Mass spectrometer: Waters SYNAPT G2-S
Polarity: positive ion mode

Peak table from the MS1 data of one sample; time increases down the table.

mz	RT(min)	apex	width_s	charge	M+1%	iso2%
361.360	18.18	2.4e2	2	-	-	-
448.249	18.18	2.3e2	2	-	-	-
491.264	18.19	3.9e2	2	-	-	-
139.121	18.19	2.4e2	2	-	-	-
125.024	18.19	2.2e2	2	-	-	-
308.702	18.19	2.8e2	1	-	-	-
142.033	18.20	3.8e2	2	-	-	-
331.206	18.20	3.4e2	2	-	-	-
295.219	18.20	3.0e2	1	-	-	-
492.271	18.20	2.6e2	4	-	-	-
559.339	18.21	2.7e2	4	-	-	-
514.280	18.22	3.0e2	1	-	-	-
171.146	18.22	3.9e2	1	-	-	-
311.215	18.22	2.6e2	2	-	-	-
343.225	18.23	3.0e2	2	-	-	-
325.207	18.23	2.9e2	2	-	-	-
121.095	18.23	3.0e2	1	-	-	-
291.131	18.24	3.0e2	2	-	-	-
59.060	18.24	3.2e2	1	-	-	-
308.700	18.24	2.1e2	2	-	-	-
398.249	18.25	2.3e2	5	-	-	-
139.120	18.25	2.0e2	2	-	-	-
325.212	18.26	2.6e2	1	-	-	-
139.999	18.26	4.0e2	3	-	-	-
500.373	18.26	2.3e2	1	-	-	-
218.182	18.26	2.1e2	2	-	-	-
104.069	18.26	3.1e2	3	-	-	-
158.009	18.28	3.1e2	2	-	-	-
308.225	18.28	2.2e2	1	-	-	-
446.264	18.28	2.4e2	1	-	-	-
117.136	18.28	2.1e2	2	-	-	-
447.250	18.29	3.3e2	2	-	-	-
143.016	18.30	3.6e2	13	-	-	-
331.207	18.30	2.9e2	4	-	-	-
416.275	18.32	2.5e2	2	-	-	-
325.212	18.34	2.2e2	4	-	-	-
239.687	18.34	2.2e2	4	-	-	-
142.032	18.35	4.3e2	1	-	-	-
171.110	18.35	2.1e2	1	-	-	-
327.227	18.35	3.4e2	1	-	-	-
